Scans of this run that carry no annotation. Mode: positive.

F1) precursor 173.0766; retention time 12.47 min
mass/charge | RelativeIntensity %
89.9051 | 8
92.9779 | 4
130.0590 | 10
133.9252 | 7
141.9906 | 9
151.9410 | 12
153.9317 | 10
173.0760 | 100

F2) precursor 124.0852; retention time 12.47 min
mass/charge | RelativeIntensity %
83.0589 | 1
105.9550 | 1
107.0599 | 1
116.9681 | 1
124.0850 | 100

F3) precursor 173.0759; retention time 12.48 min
mass/charge | RelativeIntensity %
116.9680 | 10
127.0512 | 8
130.0655 | 11
148.9277 | 5
158.9964 | 7
173.0746 | 100

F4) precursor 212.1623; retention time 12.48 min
mass/charge | RelativeIntensity %
130.0845 | 55
134.9890 | 12
153.1404 | 21
212.1615 | 100

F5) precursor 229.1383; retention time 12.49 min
mass/charge | RelativeIntensity %
80.9476 | 14
95.0883 | 5
143.9616 | 4
145.9559 | 10
162.9015 | 4
163.9599 | 6
181.9759 | 5
182.8944 | 6
184.8871 | 12
186.9777 | 7
187.9734 | 5
189.1213 | 6
229.1393 | 100

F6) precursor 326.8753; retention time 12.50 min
mass/charge | RelativeIntensity %
90.9755 | 16
158.1014 | 12
158.9632 | 10
168.0075 | 12
181.1367 | 12
184.8866 | 20
192.8728 | 16
230.8889 | 13
233.8962 | 9
238.8780 | 11
243.8820 | 50
251.9069 | 11
258.8790 | 12
261.8917 | 100
263.8855 | 18
281.8993 | 13
284.9077 | 13
302.9215 | 14

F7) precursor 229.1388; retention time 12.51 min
mass/charge | RelativeIntensity %
80.9465 | 24
90.9754 | 10
123.1169 | 9
142.9902 | 11
145.9504 | 8
158.9650 | 7
162.9066 | 6
163.9685 | 6
182.8937 | 8
184.0979 | 6
184.8840 | 5
186.9891 | 11
187.9816 | 6
189.1088 | 21
191.0928 | 6
197.0313 | 7
211.1237 | 6
229.1406 | 100

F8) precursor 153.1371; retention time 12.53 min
mass/charge | RelativeIntensity %
109.0756 | 7
109.1059 | 8
111.0651 | 7
124.0738 | 13
125.1058 | 9
126.0598 | 4
135.9235 | 6
153.1347 | 100

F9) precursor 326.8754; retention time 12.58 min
mass/charge | RelativeIntensity %
90.9775 | 23
139.1374 | 10
192.8719 | 13
205.9021 | 10
215.8855 | 10
216.9001 | 13
218.0010 | 11
235.8912 | 21
240.8672 | 14
243.8884 | 31
245.8908 | 10
246.8823 | 13
261.8913 | 100
263.8847 | 39
264.8912 | 14
279.8996 | 36
303.8981 | 9
304.8881 | 9

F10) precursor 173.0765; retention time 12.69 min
mass/charge | RelativeIntensity %
87.0442 | 11
118.9633 | 7
131.0563 | 11
173.0748 | 100

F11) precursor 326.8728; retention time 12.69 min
mass/charge | RelativeIntensity %
122.0962 | 13
158.9601 | 13
190.9047 | 13
210.8784 | 13
220.8381 | 13
226.8879 | 13
230.8840 | 13
233.8714 | 18
235.8979 | 23
239.8732 | 15
243.8821 | 92
245.8781 | 13
261.8957 | 100
263.8931 | 19
281.8976 | 17
284.9087 | 33
306.8674 | 13
325.3319 | 19

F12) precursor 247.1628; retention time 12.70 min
mass/charge | RelativeIntensity %
80.9480 | 7
90.9776 | 11
112.0489 | 12
124.0856 | 100
125.0861 | 12
160.0462 | 8
165.1094 | 8
178.0627 | 11
181.9646 | 8
190.0962 | 9
206.1142 | 8
206.1433 | 13
216.0954 | 4
222.8672 | 9
229.1437 | 10
235.8945 | 18

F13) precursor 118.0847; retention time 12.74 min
mass/charge | RelativeIntensity %
74.9362 | 5
118.0858 | 100

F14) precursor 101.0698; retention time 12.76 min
mass/charge | RelativeIntensity %
88.9997 | 5
98.0065 | 4
101.0699 | 100

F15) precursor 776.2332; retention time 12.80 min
mass/charge | RelativeIntensity %
223.0608 | 42
225.0374 | 31
266.9972 | 24
281.0516 | 28
285.0068 | 33
297.0813 | 32
299.0614 | 36
301.0556 | 24
355.0676 | 60
356.0624 | 35
359.0238 | 35
371.1013 | 100
373.1038 | 23
429.0851 | 35
445.1149 | 45
446.1216 | 40
503.1063 | 22
776.2358 | 25

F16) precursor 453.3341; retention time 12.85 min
mass/charge | RelativeIntensity %
80.9472 | 17
90.9769 | 8
133.0794 | 8
181.0841 | 9
187.0349 | 88
188.0356 | 15
205.0412 | 11
216.9236 | 16
282.8329 | 11
284.8025 | 13
286.8052 | 10
310.8606 | 9
344.7738 | 8
348.1882 | 10
366.7578 | 12
372.1202 | 8
451.2357 | 11
453.3293 | 100

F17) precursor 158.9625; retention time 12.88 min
mass/charge | RelativeIntensity %
90.9771 | 100
115.0495 | 5
158.9628 | 27

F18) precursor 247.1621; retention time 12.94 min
mass/charge | RelativeIntensity %
80.9475 | 7
118.9655 | 6
124.0602 | 7
124.0867 | 100
135.9662 | 6
163.9028 | 9
184.8880 | 13
185.8898 | 6
188.0915 | 7
190.0257 | 8
194.8620 | 6
204.9002 | 4
204.9732 | 7
211.1513 | 8
224.1599 | 8
235.8957 | 7

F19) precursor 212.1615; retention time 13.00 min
mass/charge | RelativeIntensity %
123.0401 | 8
130.0838 | 100
139.0849 | 14
153.1022 | 13
170.0779 | 6
175.1423 | 5
196.0931 | 12
198.0908 | 14
212.1630 | 41

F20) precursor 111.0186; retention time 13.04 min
mass/charge | RelativeIntensity %
78.9989 | 42
80.0016 | 20
88.0025 | 82
89.0000 | 18
97.0088 | 100
98.0035 | 61
100.0142 | 44
101.0100 | 16
106.0142 | 46
109.0172 | 15
109.0714 | 9

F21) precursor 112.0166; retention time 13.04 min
mass/charge | RelativeIntensity %
88.0035 | 100
89.0019 | 34
89.9684 | 33
97.0084 | 99
98.0066 | 50
98.8540 | 32
98.9984 | 30
100.0104 | 88
106.0126 | 57
107.0113 | 66
110.0135 | 29

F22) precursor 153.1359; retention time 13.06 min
mass/charge | RelativeIntensity %
92.9041 | 4
108.0429 | 3
136.0847 | 3
153.1362 | 100

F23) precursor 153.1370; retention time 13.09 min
mass/charge | RelativeIntensity %
82.0461 | 7
124.0821 | 6
153.1366 | 100

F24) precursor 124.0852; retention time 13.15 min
mass/charge | RelativeIntensity %
82.0644 | 1
85.0747 | 1
124.0856 | 100

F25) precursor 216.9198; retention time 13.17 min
mass/charge | RelativeIntensity %
80.9475 | 100
90.9764 | 16
133.9301 | 9
146.0956 | 10
174.9559 | 14
176.9547 | 28
190.0945 | 15
201.0876 | 14

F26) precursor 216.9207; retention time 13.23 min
mass/charge | RelativeIntensity %
80.9477 | 98
90.9742 | 100
117.9581 | 18
119.0676 | 43
125.1348 | 58
134.9292 | 30
135.9218 | 35
148.9299 | 35
169.9481 | 30
192.9701 | 78
215.2524 | 77

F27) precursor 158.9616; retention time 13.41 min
mass/charge | RelativeIntensity %
90.9750 | 100
113.0319 | 7
158.9598 | 13

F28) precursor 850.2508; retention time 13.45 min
mass/charge | RelativeIntensity %
223.0594 | 17
281.0477 | 25
285.0078 | 32
286.0060 | 12
299.0652 | 18
341.0189 | 15
355.0709 | 100
356.0688 | 28
357.0704 | 12
359.0252 | 14
371.0972 | 33
372.1022 | 23
429.0893 | 19
430.0863 | 11
445.1234 | 19
446.1232 | 14
815.2200 | 11
850.2442 | 18

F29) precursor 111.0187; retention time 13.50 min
mass/charge | RelativeIntensity %
88.0060 | 55
97.0078 | 100
98.0066 | 18
99.8774 | 22
99.9422 | 18
100.0118 | 37
106.0144 | 39

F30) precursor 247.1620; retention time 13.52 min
mass/charge | RelativeIntensity %
80.9451 | 21
124.0844 | 100
157.9660 | 6
178.1257 | 4
188.1102 | 13
188.9804 | 7
191.9877 | 8
197.9876 | 10
200.8528 | 6
206.1400 | 11
247.1609 | 32

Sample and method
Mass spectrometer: maXis
Run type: blank
Dataset: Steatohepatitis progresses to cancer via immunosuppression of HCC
